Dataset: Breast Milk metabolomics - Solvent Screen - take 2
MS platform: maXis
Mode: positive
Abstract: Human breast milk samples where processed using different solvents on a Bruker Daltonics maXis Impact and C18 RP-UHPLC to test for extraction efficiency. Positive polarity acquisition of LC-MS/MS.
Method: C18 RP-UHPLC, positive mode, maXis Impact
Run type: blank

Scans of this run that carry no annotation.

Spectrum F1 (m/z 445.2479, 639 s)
107.967  11
140.050  10
185.101  13
219.074  11
226.222  12
279.134  13
283.151  13
292.302  9
327.199  14
330.176  13
342.208  20
344.680  11
399.244  45
400.243  14
401.248  11
443.239  16
443.308  14
445.248  100

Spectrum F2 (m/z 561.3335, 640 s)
184.987  11
194.084  11
256.133  11
266.126  12
282.286  21
310.321  11
313.867  10
325.109  11
391.260  11
412.267  10
423.142  10
454.970  10
516.332  20
521.973  11
559.389  67
559.474  34
559.521  51
561.330  100

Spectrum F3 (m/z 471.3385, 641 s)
109.068  11
119.953  9
134.115  8
145.018  10
155.043  8
156.144  7
165.098  8
184.201  9
222.050  12
257.085  8
307.108  11
384.358  9
400.794  9
401.236  11
428.010  8
430.370  12
433.659  10
471.336  100

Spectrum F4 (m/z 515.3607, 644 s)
101.068  14
108.865  15
109.108  16
149.024  16
149.045  16
150.030  13
171.036  11
190.981  13
231.068  10
256.264  15
354.245  11
400.791  11
420.692  13
449.213  13
469.317  14
496.964  11
509.805  14
515.366  100

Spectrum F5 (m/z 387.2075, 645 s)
105.076  11
163.079  8
169.053  9
183.065  9
191.107  11
256.277  8
283.155  8
296.341  8
299.164  9
301.155  10
309.156  8
324.338  11
340.772  8
341.202  57
341.246  12
358.701  12
385.258  22
387.208  100

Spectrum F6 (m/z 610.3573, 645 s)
87.047  30
107.988  12
117.963  10
120.106  11
207.062  10
283.278  13
319.010  10
323.312  11
341.330  10
382.254  10
416.767  11
475.179  11
536.891  13
571.751  11
584.364  10
607.337  9
608.337  12
610.353  100

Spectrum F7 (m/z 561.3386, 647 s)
109.100  14
119.084  13
140.981  11
142.883  14
183.073  18
195.135  11
217.131  13
268.246  11
395.188  11
411.286  13
412.331  12
457.284  17
515.326  30
515.514  11
559.390  77
559.476  15
559.535  27
561.335  100

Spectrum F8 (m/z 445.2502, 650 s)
137.139  14
183.068  10
183.100  10
217.090  10
273.261  11
285.038  10
299.151  12
341.200  28
353.242  11
357.186  11
387.206  10
399.242  16
399.291  11
401.201  10
417.202  10
427.309  10
443.337  18
445.248  100

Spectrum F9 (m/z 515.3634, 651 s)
95.089  11
149.019  12
168.926  13
195.133  12
196.028  12
213.087  15
213.133  11
216.063  11
256.274  11
288.131  14
290.169  11
312.328  13
412.292  13
465.394  15
469.315  12
512.521  10
513.350  16
515.361  100

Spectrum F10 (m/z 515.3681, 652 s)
102.070  13
106.966  11
131.972  12
145.109  10
199.133  11
208.923  13
230.996  12
233.162  12
251.955  12
283.267  21
356.041  12
376.863  10
436.983  11
449.177  10
449.253  10
489.157  13
490.865  11
515.366  100

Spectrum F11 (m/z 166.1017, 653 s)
74.933  6
83.066  12
96.881  9
107.061  11
108.062  12
116.953  8
124.091  100
125.090  14
126.085  8
139.130  9
163.987  8
166.104  5

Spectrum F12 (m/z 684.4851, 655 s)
87.045  100
95.091  31
116.963  30
200.128  72
203.135  36
229.148  34
234.183  45
255.158  63
261.180  43
341.197  57
417.255  32
452.290  30
475.293  38
591.405  30
612.408  30
626.426  34
655.931  38
656.430  30

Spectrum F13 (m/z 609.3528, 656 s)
87.046  11
95.084  4
96.090  3
107.091  4
113.005  3
117.096  6
207.094  3
241.223  4
242.296  3
245.045  3
256.994  4
301.090  4
355.081  3
415.268  3
438.110  3
559.376  4
607.339  8
609.354  100

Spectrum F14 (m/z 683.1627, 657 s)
87.048  24
359.211  16
417.252  17
439.216  20
440.223  16
475.299  23
495.275  90
496.275  26
497.288  22
551.338  65
552.341  67
553.345  19
607.406  100
608.407  44
626.948  16
663.468  28
664.473  36
665.465  23

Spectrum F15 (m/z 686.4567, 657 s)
81.033  6
87.046  20
115.077  8
117.097  6
175.140  6
177.119  12
200.123  9
215.150  6
229.148  8
233.177  6
261.174  7
417.249  6
475.299  10
481.341  6
510.334  6
533.349  6
621.440  7
686.455  100

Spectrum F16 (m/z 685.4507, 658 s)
87.047  7
117.092  3
157.129  3
175.139  4
184.896  3
203.134  5
258.165  4
313.198  3
417.254  3
481.328  3
497.282  3
533.346  3
552.345  4
553.351  5
609.409  5
649.427  4
665.478  5
685.452  100

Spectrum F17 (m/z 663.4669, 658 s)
136.063  10
142.957  5
175.143  6
327.083  6
383.152  7
439.213  45
440.219  8
495.277  100
496.281  33
497.282  15
550.329  5
551.339  76
551.524  5
552.347  24
607.406  23
608.406  12
609.424  5
663.469  7

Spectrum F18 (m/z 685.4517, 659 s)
87.046  17
108.091  6
117.096  9
175.138  5
200.127  5
203.132  11
229.148  7
414.269  6
475.304  7
481.860  4
496.281  4
497.284  5
498.284  5
515.327  5
552.343  6
553.359  7
683.470  4
685.452  100

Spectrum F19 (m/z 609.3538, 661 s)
96.093  7
122.988  5
137.000  5
175.130  5
191.912  4
207.109  4
213.157  4
238.923  4
279.192  5
283.265  6
297.085  4
299.063  5
327.378  5
341.200  4
505.352  5
606.868  5
607.340  24
609.356  100

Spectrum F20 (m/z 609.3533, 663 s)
87.065  5
109.105  6
149.056  5
195.128  5
253.273  5
272.986  5
300.094  4
317.143  6
324.295  4
351.213  4
475.295  4
477.308  5
509.948  4
588.389  8
588.920  8
607.337  22
607.382  6
609.355  100

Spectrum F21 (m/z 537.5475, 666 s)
254.252  3
256.269  4
281.302  15
282.287  100
283.291  20
284.292  2
299.312  23
300.319  4
537.544  3

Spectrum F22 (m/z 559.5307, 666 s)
87.046  2
89.070  2
115.001  2
194.091  2
221.093  2
231.835  2
276.138  2
311.065  1
311.298  3
334.186  2
374.233  2
420.516  2
457.310  2
459.445  2
477.946  1
515.330  2
557.439  2
559.531  100

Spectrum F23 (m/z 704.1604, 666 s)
87.047  100
88.067  21
117.092  20
145.088  18
175.135  23
177.114  16
200.126  34
203.135  45
215.144  28
229.151  19
261.175  21
452.805  17
475.321  17
480.810  16
481.318  22
649.434  20
690.824  18
702.545  20

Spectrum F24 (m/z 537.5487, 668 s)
281.303  18
282.287  100
283.290  21
284.293  5
299.314  20
300.318  6
537.547  3

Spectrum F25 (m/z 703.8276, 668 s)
87.047  100
99.082  40
115.079  32
117.095  28
145.089  32
200.126  57
203.133  73
229.154  45
233.182  36
261.174  54
341.197  30
360.222  33
365.238  31
417.255  34
475.297  38
510.338  32
533.342  48
591.387  28

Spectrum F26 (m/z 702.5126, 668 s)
87.046  100
115.082  26
117.096  43
157.124  54
175.136  35
200.124  70
203.134  51
229.137  22
233.181  28
261.178  25
319.226  35
359.211  40
429.289  22
539.873  26
646.943  28
649.437  22
698.950  30
699.478  27

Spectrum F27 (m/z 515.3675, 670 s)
101.074  11
117.966  10
156.969  12
162.995  10
172.911  11
246.114  12
256.255  12
264.148  10
283.277  17
289.159  10
353.224  11
359.223  11
370.229  10
411.279  18
469.336  13
512.101  11
513.348  20
515.367  100

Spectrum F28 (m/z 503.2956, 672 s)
96.023  9
121.030  8
163.001  8
200.874  7
210.129  8
230.173  7
247.207  7
276.076  7
285.086  8
348.031  7
389.198  7
400.250  8
457.289  19
458.301  8
459.296  7
501.281  8
501.364  8
503.297  100

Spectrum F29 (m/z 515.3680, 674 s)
81.081  12
115.971  11
134.096  10
163.009  11
188.081  12
244.058  10
245.046  12
290.842  9
302.328  10
311.108  10
355.991  11
357.290  13
447.041  10
454.224  10
468.976  10
471.161  10
471.301  10
515.367  100

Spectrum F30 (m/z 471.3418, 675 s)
91.966  9
116.968  9
123.121  12
190.906  12
218.050  11
231.140  10
271.127  8
281.163  10
284.312  11
323.237  12
363.058  12
405.974  12
412.989  9
425.345  14
426.194  8
427.282  15
469.394  13
471.343  100

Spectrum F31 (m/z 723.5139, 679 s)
87.047  100
117.093  45
175.140  32
176.140  20
200.127  27
203.134  31
215.159  29
229.146  36
233.185  20
261.180  40
341.206  21
349.270  22
359.213  32
417.253  60
418.264  20
452.298  23
530.370  22
685.463  28

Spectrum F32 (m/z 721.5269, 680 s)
87.047  67
117.095  50
145.092  28
157.127  26
175.142  44
186.129  24
203.135  100
229.153  30
233.182  26
234.184  31
242.195  23
258.174  47
261.178  59
341.200  37
452.311  29
475.303  30
534.361  25
649.429  33

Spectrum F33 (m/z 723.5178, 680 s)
87.047  100
115.077  59
117.095  26
175.137  57
200.133  41
203.135  54
204.134  24
233.181  48
261.179  45
341.206  31
359.218  29
414.269  29
417.259  43
481.315  27
539.344  29
540.363  30
545.396  24
685.462  30

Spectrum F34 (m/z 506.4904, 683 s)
115.969  7
134.101  6
146.031  6
149.866  6
156.025  5
185.181  7
195.065  6
253.274  7
283.181  9
306.223  6
307.950  5
337.199  6
434.399  9
440.918  5
457.298  7
503.298  12
504.301  15
506.489  100

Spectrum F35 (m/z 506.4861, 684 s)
82.992  12
134.102  10
135.012  10
173.116  10
199.045  12
272.976  11
344.983  9
411.234  9
428.394  10
434.389  21
437.214  11
457.292  13
458.291  11
503.304  14
503.391  11
504.297  26
504.385  10
506.486  100

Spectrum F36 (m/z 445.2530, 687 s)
126.052  12
137.008  12
146.996  11
149.025  11
151.010  10
164.931  13
208.138  11
249.005  10
249.190  11
295.222  12
317.119  12
330.201  11
366.381  12
375.651  12
399.243  25
400.247  25
401.262  13
445.255  100

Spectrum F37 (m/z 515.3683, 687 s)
101.073  10
198.229  8
202.133  12
203.047  10
253.151  8
267.861  9
283.287  10
295.359  9
316.160  11
322.205  9
322.380  9
345.241  16
376.206  9
429.979  9
453.500  10
467.970  9
510.358  10
515.367  100

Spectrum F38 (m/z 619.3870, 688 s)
135.088  18
191.082  18
235.150  19
291.938  17
314.988  19
333.243  19
383.050  19
393.978  31
403.238  18
435.998  20
449.964  18
455.996  20
558.035  22
559.548  17
574.192  18
617.428  35
617.471  18
619.384  100

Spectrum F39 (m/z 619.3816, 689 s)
133.981  11
267.950  10
269.947  17
289.948  11
339.049  10
345.112  11
374.181  11
393.989  24
422.439  13
455.999  12
478.007  10
540.033  17
542.020  10
558.039  15
573.373  27
582.381  10
617.404  13
619.383  100

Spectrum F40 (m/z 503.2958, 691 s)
111.053  8
121.035  9
183.066  8
200.072  9
305.120  9
306.227  8
333.021  9
334.060  8
335.154  15
336.278  17
371.115  9
437.205  11
457.295  30
458.020  8
458.293  11
461.044  8
478.844  12
503.297  100

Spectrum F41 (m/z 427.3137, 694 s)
101.065  10
107.972  13
131.975  9
183.974  10
207.078  11
215.046  9
221.043  12
226.964  13
247.142  10
251.912  10
276.883  9
358.990  10
381.297  9
399.315  9
407.380  11
412.339  9
425.296  9
427.314  100

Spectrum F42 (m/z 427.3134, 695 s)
97.068  12
123.127  13
137.007  7
188.963  8
216.078  7
228.087  13
256.017  9
258.965  7
287.987  6
301.129  8
324.345  8
341.244  8
362.963  7
363.903  7
374.218  7
381.277  8
383.298  7
427.316  100

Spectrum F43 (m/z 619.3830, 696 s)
171.000  11
205.011  10
235.167  12
246.005  11
282.948  11
309.961  10
332.193  12
358.210  11
393.978  19
424.967  10
447.242  11
540.021  23
559.034  10
573.381  14
573.424  11
617.404  15
617.471  14
619.380  100

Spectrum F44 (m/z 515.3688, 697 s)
90.981  9
131.076  8
139.039  7
190.905  7
229.016  7
249.017  8
278.986  7
283.281  13
288.169  8
306.934  8
320.960  9
365.797  9
369.006  8
398.996  7
428.280  7
449.258  7
469.327  16
515.365  100

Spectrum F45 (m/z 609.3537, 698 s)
87.049  7
122.075  4
190.974  6
195.101  5
229.041  4
239.148  5
263.176  4
275.023  4
291.127  4
298.716  4
299.070  4
307.050  4
540.932  5
588.890  4
590.396  4
597.916  4
607.341  13
609.354  100

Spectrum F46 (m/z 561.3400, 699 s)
146.105  7
189.056  7
221.883  7
222.986  8
242.287  8
261.097  10
267.301  9
268.088  9
271.130  8
280.269  15
297.319  9
395.254  7
515.337  20
516.332  9
539.246  8
559.394  81
559.531  76
561.339  100

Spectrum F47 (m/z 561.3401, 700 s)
90.977  12
107.978  13
133.108  10
200.075  10
268.955  11
281.280  11
297.032  10
310.322  9
325.327  15
471.343  10
497.050  9
515.337  29
516.339  17
541.489  11
559.330  15
559.398  100
559.532  100
561.340  82

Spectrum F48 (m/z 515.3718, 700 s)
109.024  8
135.974  8
166.051  8
244.077  6
277.039  6
329.180  6
341.187  7
347.102  8
378.357  6
413.272  8
428.826  7
451.293  9
469.334  7
508.815  7
512.404  7
512.527  8
513.410  7
515.370  100

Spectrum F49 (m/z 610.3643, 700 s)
115.975  12
143.089  11
166.018  11
166.998  12
167.062  12
247.061  11
324.316  10
367.912  11
443.050  10
475.292  12
489.583  12
512.971  11
527.956  12
562.365  11
607.083  11
607.347  27
607.841  11
610.361  100

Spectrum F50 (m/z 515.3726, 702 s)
111.047  11
140.974  8
145.106  10
182.086  9
212.101  9
221.097  10
232.133  8
283.274  8
312.939  8
343.262  8
375.213  8
454.993  9
469.327  8
471.370  9
499.416  8
512.396  8
513.361  8
515.373  100

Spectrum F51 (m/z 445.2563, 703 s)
97.074  10
111.049  11
115.969  10
140.993  9
183.070  10
203.062  10
227.112  9
229.054  12
231.129  10
295.196  9
341.200  15
355.224  11
397.254  11
399.248  16
424.442  9
443.305  20
443.344  15
445.254  100

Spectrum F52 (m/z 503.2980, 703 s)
113.002  8
115.971  8
135.010  11
183.070  17
189.988  7
199.003  7
265.265  7
333.023  8
339.215  8
347.392  10
356.957  8
385.320  8
399.247  24
411.291  8
420.988  8
457.300  27
458.291  8
503.298  100

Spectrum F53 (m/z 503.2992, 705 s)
90.981  10
95.092  16
115.972  12
117.962  10
118.979  9
219.188  11
267.045  10
275.113  9
386.045  9
394.370  12
437.906  9
439.986  9
445.249  11
457.287  22
500.376  9
501.331  20
501.396  14
503.297  100

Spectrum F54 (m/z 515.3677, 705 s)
132.993  12
137.061  8
159.041  9
205.938  9
230.014  11
231.032  10
284.269  11
327.254  14
336.073  12
369.069  8
381.827  9
469.325  10
470.328  9
471.351  11
513.301  10
513.432  10
513.512  10
515.373  100

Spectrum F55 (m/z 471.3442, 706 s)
89.065  11
115.969  22
117.963  10
119.959  12
133.979  10
138.108  15
139.089  12
171.131  11
173.019  11
223.004  10
271.108  11
308.314  11
309.977  10
379.335  15
401.146  10
423.994  11
469.401  21
471.345  100

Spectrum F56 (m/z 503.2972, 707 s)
117.968  10
156.020  11
161.101  16
184.894  10
194.175  10
200.072  11
232.081  10
269.011  11
275.100  10
286.085  11
332.195  10
339.247  10
411.278  11
457.292  32
458.021  10
501.349  24
501.404  31
503.295  100

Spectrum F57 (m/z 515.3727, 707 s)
100.082  9
117.958  6
135.125  8
162.994  6
185.100  6
193.168  6
226.901  7
257.025  6
304.975  6
363.010  6
379.197  6
387.198  6
401.074  7
455.281  6
469.337  18
470.329  6
513.354  7
515.370  100

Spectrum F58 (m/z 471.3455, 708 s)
115.969  9
117.967  7
119.961  7
131.018  9
172.124  14
184.179  7
189.021  8
218.095  7
221.156  7
229.042  7
235.123  7
253.993  8
343.228  9
354.273  7
364.224  7
414.984  9
425.302  9
471.349  100

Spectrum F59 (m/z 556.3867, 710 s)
87.049  91
99.086  86
133.089  95
141.167  66
170.965  76
170.999  91
177.115  66
242.007  75
261.179  73
327.217  80
339.160  73
388.001  74
427.104  77
436.913  69
451.472  96
492.126  73
554.301  71
554.379  100

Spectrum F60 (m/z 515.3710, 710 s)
115.971  8
117.971  8
122.087  9
204.990  8
260.084  8
269.991  9
288.154  10
290.955  8
310.952  8
320.033  9
363.807  9
411.275  8
411.320  10
451.979  9
469.318  10
505.217  9
512.527  8
515.372  100

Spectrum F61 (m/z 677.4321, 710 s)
119.955  9
181.952  10
226.959  10
233.185  8
340.156  10
373.075  9
427.161  10
457.154  8
589.375  9
592.957  10
607.332  8
631.418  11
637.074  9
652.947  8
675.335  9
675.467  12
675.604  9
677.425  100

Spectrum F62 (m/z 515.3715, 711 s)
103.050  9
133.090  10
138.074  9
191.119  9
193.133  9
195.110  10
236.018  10
256.268  10
283.276  10
341.210  9
341.651  8
341.997  12
365.204  8
410.173  8
470.333  8
473.143  10
486.481  9
515.369  100

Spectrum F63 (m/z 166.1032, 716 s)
75.039  8
83.061  14
84.045  11
107.067  12
108.077  9
111.850  9
123.890  9
124.091  100
125.092  11
126.081  8
148.097  10
152.956  8
166.102  9

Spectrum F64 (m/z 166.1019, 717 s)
83.058  9
94.067  7
107.068  12
108.907  7
123.940  7
124.091  100
124.115  7
125.093  18
125.116  8
125.842  6
136.120  10

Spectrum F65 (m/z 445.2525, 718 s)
133.087  7
203.026  10
207.140  7
271.169  8
279.109  7
279.136  7
296.205  8
341.207  10
353.197  7
387.204  7
388.253  7
399.247  27
400.258  10
403.432  9
425.451  7
443.312  12
443.340  11
445.252  100

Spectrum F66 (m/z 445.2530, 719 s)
107.972  8
135.974  8
160.992  8
167.036  8
178.989  8
190.839  8
218.975  8
221.025  8
248.080  7
249.074  11
280.227  8
379.769  8
399.251  17
400.245  10
400.277  8
442.320  7
443.342  15
445.252  100

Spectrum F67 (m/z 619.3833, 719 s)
136.085  13
162.996  11
181.959  10
268.085  10
269.938  10
355.061  10
393.989  23
455.996  14
476.033  13
477.996  21
478.991  14
498.254  12
558.016  10
573.372  23
579.333  11
583.393  10
617.470  21
619.383  100

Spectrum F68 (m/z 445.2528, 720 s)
87.050  11
91.055  8
99.026  8
153.051  11
184.078  8
275.132  8
282.084  9
328.185  8
341.202  20
342.196  8
381.336  9
397.264  9
399.241  23
399.323  8
400.254  8
443.261  8
443.349  13
445.250  100

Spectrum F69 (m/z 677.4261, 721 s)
139.077  11
184.984  9
205.043  9
314.124  10
316.998  9
321.927  9
329.014  9
339.125  9
392.079  9
437.285  10
465.174  10
515.341  9
574.149  9
631.404  13
642.447  11
652.284  9
675.459  20
677.423  100

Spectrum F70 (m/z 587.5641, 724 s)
115.082  2
197.117  1
204.995  1
239.182  2
255.021  2
286.987  1
302.971  1
352.012  1
365.681  1
389.258  1
396.481  1
482.977  1
494.107  1
542.387  2
551.831  1
565.357  2
569.539  1
587.566  100

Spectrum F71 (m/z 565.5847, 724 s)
50.987  2
222.109  2
281.304  18
282.288  84
283.291  14
284.293  5
299.316  16
300.320  4
305.701  2
309.334  19
310.319  100
311.323  19
312.327  4
327.346  29
328.353  6
497.072  2
547.573  3
565.579  8

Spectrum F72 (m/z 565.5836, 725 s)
281.305  16
281.352  2
282.289  100
283.292  18
284.297  3
299.315  20
300.316  4
309.335  18
310.261  2
310.321  84
311.322  18
312.325  3
327.347  20
328.353  7
562.347  2
565.581  7

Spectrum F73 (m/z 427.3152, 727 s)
115.963  7
173.088  9
189.027  8
189.051  9
193.096  10
195.124  9
215.073  7
222.100  10
241.210  9
261.143  8
263.013  8
337.193  8
389.012  9
401.194  7
411.247  8
425.301  9
425.382  7
427.315  100

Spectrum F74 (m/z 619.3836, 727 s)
127.014  6
139.021  8
270.007  8
283.124  6
329.256  8
333.970  7
334.955  8
381.003  7
418.198  7
476.056  7
500.567  7
503.293  6
503.382  6
519.622  8
574.373  6
616.595  9
617.419  16
619.380  100
